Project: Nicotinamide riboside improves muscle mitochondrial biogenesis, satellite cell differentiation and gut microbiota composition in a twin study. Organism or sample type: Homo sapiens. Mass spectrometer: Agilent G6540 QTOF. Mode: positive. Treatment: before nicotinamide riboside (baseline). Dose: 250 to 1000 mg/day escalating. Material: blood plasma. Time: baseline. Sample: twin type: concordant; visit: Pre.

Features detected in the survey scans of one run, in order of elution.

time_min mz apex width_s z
2.90 386.128 6.3e2 5 -
2.90 274.015 6.1e2 7 -
2.90 174.124 5.9e2 10 -
2.90 288.229 4.5e2 17 -
2.90 398.375 4.2e2 15 -
2.91 381.341 6.5e2 15 -
2.91 139.050 5.0e2 13 -
2.91 162.127 5.0e2 4 -
2.92 881.515 7.0e2 6 -
2.92 277.200 5.2e2 4 -
2.92 251.185 5.0e2 6 -
2.92 585.477 4.7e2 27 -
2.93 239.150 7.1e2 21 -
2.93 316.320 6.4e2 11 -
2.93 166.087 5.8e2 6 -
2.93 386.124 5.7e2 20 -
2.93 257.222 5.4e2 21 -
2.94 208.134 5.3e2 5 -
2.94 157.133 5.0e2 28 -
2.94 364.307 4.6e2 21 -
2.94 131.163 4.1e2 7 -
2.95 330.193 7.3e2 6 -
2.96 125.107 2.3e3 78 -
2.96 333.300 8.8e2 23 -
2.96 312.159 4.8e2 5 -
2.96 156.112 4.5e2 9 -
2.96 262.253 4.2e2 8 -
2.97 599.504 1.3e3 6 1
2.97 244.192 1.1e3 16 -
2.97 882.517 4.5e2 5 -
2.97 385.349 4.4e2 10 -
2.98 286.140 7.9e2 4 -
2.98 601.471 5.8e2 15 -
2.98 146.116 5.7e2 7 -
2.99 468.389 2.5e3 100 -
2.99 227.174 1.4e3 12 -
2.99 147.983 4.5e2 12 -
2.99 283.176 4.3e2 11 -
2.99 659.513 4.3e2 31 -
3.00 231.170 6.8e2 6 -
3.00 688.520 5.9e2 6 -
3.00 171.149 5.2e2 11 -
3.00 706.338 5.1e2 4 -
3.00 136.050 4.5e2 15 -
3.01 266.222 8.5e2 14 -
3.02 226.180 9.1e2 12 -
3.02 378.328 7.1e2 9 -
3.02 162.015 5.0e2 4 -
3.02 708.499 4.9e2 23 -
3.02 665.459 4.5e2 12 -
3.03 195.149 6.3e2 14 -
3.03 222.112 5.1e2 12 -
3.03 679.512 4.8e2 21 -
3.03 180.102 4.6e2 7 -
3.04 114.054 9.1e2 9 -
3.04 406.330 5.2e2 9 -
3.04 365.344 4.9e2 6 -
3.04 128.080 4.3e2 5 -
3.04 426.360 4.1e2 4 -
3.05 276.196 9.8e2 29 -
3.05 301.118 5.4e2 5 -
3.05 80.947 5.1e2 7 -
3.05 153.101 4.9e2 14 -
3.05 145.077 4.3e2 7 -
3.06 187.057 5.2e2 5 -
3.06 119.089 4.5e2 42 -
3.07 150.113 1.1e3 7 -
3.07 223.215 6.4e2 8 -
3.09 378.322 5.3e2 9 -
3.09 243.206 5.0e2 7 -
3.09 234.222 4.7e2 24 -
3.10 197.129 1.2e3 9 -
3.10 226.159 1.1e3 20 -
3.10 210.159 6.1e2 11 -
3.10 341.172 4.9e2 6 -
3.10 703.541 4.5e2 12 -
3.10 283.174 4.5e2 4 -
3.11 272.231 5.0e2 6 -
3.12 557.446 6.2e2 17 -
3.12 601.467 4.1e2 9 -
3.12 142.096 4.0e2 12 -
3.13 160.133 4.5e2 9 -
3.13 603.531 4.3e2 7 -
3.14 86.909 1.3e3 4 -
3.14 125.938 8.8e2 5 -
3.14 382.379 7.7e2 10 -
3.15 243.288 8.3e2 24 -
3.15 541.453 5.7e2 10 -
3.15 156.113 4.7e2 7 -
3.16 229.198 6.4e2 23 -
3.16 174.125 4.5e2 6 -
3.17 707.495 6.4e2 6 -
3.17 322.284 5.8e2 7 -
3.17 195.150 5.3e2 8 -
3.17 440.381 5.2e2 9 -
3.17 299.139 4.7e2 5 -
3.20 615.488 6.2e2 15 -
3.20 585.476 4.7e2 6 -
3.21 226.106 6.4e2 4 -
3.21 347.315 5.0e2 18 -
3.22 208.134 4.3e2 9 -
3.23 212.141 9.4e2 4 -
3.23 336.313 8.4e2 12 -
3.23 407.237 7.8e2 4 -
3.23 89.060 4.3e2 4 -
3.23 224.129 4.1e2 7 -
3.24 60.081 1.0e3 6 -
3.24 557.441 6.0e2 8 -
3.24 206.190 4.5e2 6 -
3.24 381.338 4.2e2 5 -
3.26 358.835 1.3e3 2 -
3.26 190.912 1.1e3 4 -
3.26 281.090 8.9e2 4 -
3.26 254.161 7.5e2 3 -
3.26 378.324 5.1e2 7 -
3.26 442.797 4.8e2 2 -
3.27 610.719 1.1e3 2 -
3.27 701.411 1.0e3 5 -
3.27 526.759 8.6e2 2 -
3.27 230.188 8.4e2 6 -
3.27 575.492 7.4e2 5 -
3.27 227.174 5.9e2 3 -
3.27 694.681 5.8e2 2 -
3.28 132.102 2.1e3 9 -
3.28 183.006 1.3e3 5 -
3.28 266.152 8.1e2 4 -
3.28 376.296 7.8e2 3 -
3.28 142.087 6.4e2 4 -
3.28 422.302 6.4e2 9 -
3.29 712.651 2.0e3 8 -
3.29 628.688 1.8e3 7 1
3.29 1050.495 1.0e3 6 -
3.29 921.556 7.3e2 6 -
3.29 462.767 6.3e2 5 -
3.29 1472.297 4.9e2 6 -
3.29 1509.284 4.9e2 6 -
3.30 1048.495 2.8e3 7 -
3.30 964.534 2.7e3 7 1
3.30 962.536 2.6e3 7 -
3.30 1046.495 2.4e3 7 1
3.30 1216.417 2.4e3 7 1
3.30 156.042 1.8e3 9 -
3.30 1382.340 1.3e3 6 -
3.30 189.053 9.1e2 5 -
3.30 1554.258 9.0e2 6 1
3.30 1089.473 8.3e2 5 -
3.30 1550.264 7.6e2 6 1
3.30 1467.304 6.0e2 6 -
3.30 322.283 4.8e2 6 -
3.30 711.654 4.4e2 5 -
3.31 1132.458 2.5e3 7 1
3.31 371.255 2.0e3 9 1
3.31 1468.300 1.8e3 7 1
3.31 1384.339 1.6e3 7 1
3.31 1552.263 1.6e3 6 -
3.31 123.928 1.1e3 5 -
3.31 473.324 1.0e3 9 -
3.31 798.608 9.6e2 7 -
3.31 1301.376 9.5e2 6 1
3.31 401.264 9.4e2 9 -
3.31 504.338 7.2e2 9 -
3.31 1173.437 6.9e2 6 1
3.31 1088.477 6.5e2 5 -
3.31 1426.321 6.5e2 7 1
3.31 1341.365 6.3e2 6 1
3.31 294.843 6.1e2 7 -
3.31 548.361 5.9e2 5 -
3.31 1091.464 5.1e2 4 -
3.31 1384.840 5.0e2 4 2
3.32 1130.456 2.1e3 7 -
3.32 1214.414 1.6e3 7 1
3.32 489.317 1.1e3 9 -
3.32 879.572 7.7e2 6 -
3.32 460.310 7.3e2 8 -
3.32 1006.509 6.8e2 7 1
3.32 561.375 6.4e2 7 -
3.32 1593.250 4.7e2 5 1
3.32 1136.458 4.3e2 6 -
3.32 649.424 4.3e2 7 -
3.32 621.397 4.1e2 6 -
3.32 1304.375 4.0e2 6 -
3.33 374.808 2.5e3 7 -
3.33 376.806 1.1e3 4 -
3.33 445.292 1.0e3 9 1
3.33 963.538 9.9e2 7 -
3.33 635.408 9.0e2 3 -
3.33 1090.479 7.4e2 6 1
3.33 357.241 7.2e2 10 -
3.33 1510.279 6.9e2 6 -
3.33 549.359 5.2e2 4 -
3.33 126.921 4.1e2 4 -
3.34 710.652 2.8e3 7 -
3.34 415.282 2.3e3 9 1
3.34 1298.375 1.4e3 7 1
3.34 429.295 1.1e3 9 -
3.34 1049.503 8.9e2 6 -
3.34 1466.303 8.4e2 6 -
3.34 1383.339 8.1e2 6 -
3.34 543.734 6.5e2 7 -
3.34 294.846 5.8e2 6 -
3.34 1512.276 4.8e2 3 -
3.34 461.308 4.5e2 4 -
3.35 459.307 2.3e3 7 -
3.35 503.333 2.0e3 9 -
3.35 547.359 1.3e3 8 -
3.35 1553.263 9.5e2 4 -
3.35 1131.456 9.4e2 7 -
3.35 1049.490 9.4e2 4 -
3.35 630.688 9.1e2 7 -
3.35 577.371 7.0e2 8 -
3.35 1220.417 4.6e2 6 -
3.36 1300.375 2.3e3 7 -
3.36 591.385 1.0e3 8 -
3.36 714.647 7.4e2 4 -
3.36 922.551 5.0e2 5 -
3.36 920.562 4.7e2 7 -
3.37 459.308 1.9e3 8 -
3.37 517.350 1.1e3 9 -
3.37 533.344 1.0e3 9 -
3.37 605.401 6.1e2 7 -
3.37 665.421 5.1e2 7 -
3.38 196.074 2.8e3 4 -
3.39 265.132 7.5e2 5 -
3.40 430.298 4.0e2 6 -
3.41 838.644 1.8e3 2 -
3.41 125.107 1.6e3 6 -
3.41 882.498 1.4e3 2 -
3.41 859.573 1.3e3 2 -
3.41 880.500 1.3e3 3 -
3.41 840.642 1.1e3 2 -
3.41 863.566 1.1e3 2 -
3.41 922.362 1.0e3 4 -
3.41 901.432 1.0e3 4 -
3.41 878.506 9.9e2 2 -
3.41 899.434 9.4e2 3 -
3.41 842.640 9.1e2 2 -
3.41 905.428 8.7e2 3 -
3.41 964.217 8.3e2 4 -
3.41 395.355 7.7e2 4 -
3.41 924.359 7.6e2 4 -
3.41 962.224 7.5e2 4 -
3.41 989.144 6.8e2 4 -
3.41 884.497 6.4e2 4 -
3.41 844.635 6.3e2 2 -
3.41 243.287 6.3e2 6 -
3.41 855.578 5.7e2 2 -
3.41 143.118 4.6e2 6 -
3.42 260.761 2.6e3 17 -
3.42 1008.075 2.0e3 4 -
3.42 1006.078 1.9e3 3 -
3.42 1010.073 1.8e3 4 -
3.42 166.086 1.8e3 3 -
3.42 376.298 1.7e3 5 -
3.42 1004.081 1.7e3 3 -
3.42 817.716 1.6e3 2 -
3.42 819.712 1.3e3 2 -
3.42 264.757 1.2e3 6 -
3.42 1012.071 1.2e3 3 -
3.42 198.127 1.2e3 6 -
3.42 943.292 1.1e3 2 -
3.42 834.649 8.7e2 2 -
3.42 966.219 8.4e2 4 -
3.42 377.328 8.3e2 6 -
3.42 1002.082 7.6e2 3 -
3.42 821.708 6.8e2 3 -
3.42 706.353 6.7e2 4 -
3.42 541.455 6.4e2 7 -
3.42 858.212 6.3e2 2 -
3.42 786.279 6.2e2 4 -
3.42 312.325 5.8e2 2 -
3.42 926.352 5.7e2 5 -
3.42 991.144 5.4e2 3 -
3.42 91.966 5.1e2 10 -
3.42 571.462 4.8e2 6 -
3.42 469.392 4.8e2 4 -
3.42 243.291 4.4e2 5 -
3.42 497.427 4.1e2 5 -
3.42 202.181 4.0e2 3 -
3.43 186.829 2.4e3 17 -
3.43 338.687 2.3e3 5 -
3.43 560.485 1.6e3 5 -
3.43 486.554 1.6e3 13 -
3.43 558.489 1.2e3 5 -
3.43 708.348 1.2e3 3 -
3.43 987.148 1.1e3 4 -
3.43 562.484 1.1e3 6 -
3.43 634.419 1.0e3 4 -
3.43 414.618 1.0e3 5 -
3.43 488.550 9.6e2 6 -
3.43 784.280 9.0e2 4 -
3.43 482.560 8.7e2 4 -
3.43 636.415 8.7e2 15 -
3.43 408.627 8.5e2 4 -
3.43 55.990 8.3e2 4 -
3.43 712.348 7.5e2 5 -
3.43 941.293 7.1e2 5 -
3.43 564.481 6.9e2 6 -
3.43 244.191 6.8e2 2 -
3.43 638.413 6.6e2 4 -
3.43 968.215 6.3e2 3 -
3.43 632.420 6.2e2 4 -
3.43 203.065 5.5e2 4 -
3.43 600.472 5.3e2 9 -
3.43 497.345 5.0e2 4 -
3.43 490.551 4.4e2 6 -
3.43 1014.061 4.4e2 4 -
3.43 363.310 4.1e2 3 -
3.44 188.826 2.4e3 15 -
3.44 334.694 2.1e3 6 -
3.44 410.623 1.7e3 12 -
3.44 484.556 1.3e3 7 -
3.44 710.348 1.2e3 4 -
3.44 191.056 7.5e2 4 -
3.45 412.621 1.4e3 12 -
3.46 199.064 5.6e2 4 -
3.52 71.037 7.3e2 6 -
3.52 391.286 6.1e2 5 -
3.52 145.097 5.4e2 8 -
3.52 464.194 4.0e2 7 -
3.53 377.319 8.5e2 4 -
3.53 985.149 5.0e2 8 -
3.53 227.031 4.3e2 10 -
3.53 966.214 4.2e2 7 -
3.53 239.080 4.0e2 9 -
3.54 116.891 1.6e3 7 -
3.54 336.324 1.6e3 12 1
3.54 312.156 1.2e3 7 -
3.54 189.058 9.6e2 15 -
3.54 299.139 9.6e2 14 -
3.54 366.372 9.0e2 8 -
3.54 212.142 7.3e2 4 -
3.54 425.367 6.2e2 8 -
3.54 184.048 6.1e2 5 -
3.54 219.067 5.3e2 5 -
3.54 922.356 5.2e2 6 -
3.54 694.373 4.5e2 13 -
3.54 987.148 4.3e2 6 -
3.55 376.297 1.9e3 11 -
3.55 283.008 1.2e3 5 -
3.55 225.033 1.2e3 7 -
3.55 340.686 9.1e2 9 -
3.55 1010.072 9.0e2 7 -
3.55 990.102 7.1e2 9 -
3.55 394.651 6.3e2 10 -
3.55 266.751 5.5e2 5 -
3.55 334.308 5.3e2 13 -
3.55 101.060 4.5e2 4 -
3.55 170.854 4.5e2 21 -
3.56 285.006 1.5e3 5 -
3.56 1006.075 8.1e2 7 -
3.56 258.100 7.4e2 10 -
3.56 269.976 7.3e2 4 -
3.56 378.322 6.6e2 3 -
3.56 594.160 6.1e2 5 -
3.56 544.513 6.0e2 4 -
3.56 1004.078 5.8e2 7 -
3.56 191.075 5.6e2 3 -
3.56 292.902 5.1e2 5 -
3.56 522.355 5.1e2 13 -
3.56 180.103 5.0e2 4 -
3.56 349.949 4.6e2 4 -
3.56 976.123 4.4e2 10 -
3.56 203.071 4.4e2 7 -
3.56 615.087 4.3e2 10 -
3.56 884.491 4.2e2 7 -
3.57 338.688 2.4e3 13 -
3.57 496.340 2.0e3 10 1
3.57 264.755 1.6e3 15 -
3.57 1008.074 1.0e3 7 -
3.57 301.118 1.0e3 6 -
3.57 504.207 7.2e2 7 -
3.57 364.142 7.2e2 12 -
3.57 408.181 6.7e2 10 -
3.57 547.399 6.2e2 8 -
3.57 266.105 6.1e2 3 -
3.57 260.071 6.1e2 10 -
3.57 199.129 5.8e2 6 -
3.57 228.085 5.4e2 5 -
3.57 370.879 5.2e2 3 -
3.57 768.307 4.9e2 7 -
3.57 290.103 4.5e2 7 -
3.57 195.148 4.5e2 7 -
3.57 760.583 4.2e2 5 -
3.57 998.083 4.1e2 4 -
3.58 225.035 9.7e2 12 -
3.58 525.135 6.1e2 6 -
3.58 520.338 5.4e2 9 -
3.58 996.095 4.6e2 8 -
3.58 234.222 4.6e2 9 -
3.59 337.143 1.8e3 12 1
3.59 994.096 1.0e3 6 -
3.59 114.055 9.3e2 4 -
3.59 470.579 9.3e2 12 -
3.59 513.418 7.9e2 10 -
3.59 817.713 7.1e2 16 -
3.59 758.571 6.1e2 9 1
3.59 620.438 6.0e2 10 -
3.59 398.239 5.4e2 4 -
3.59 988.105 5.2e2 7 -
3.59 483.124 4.9e2 3 -
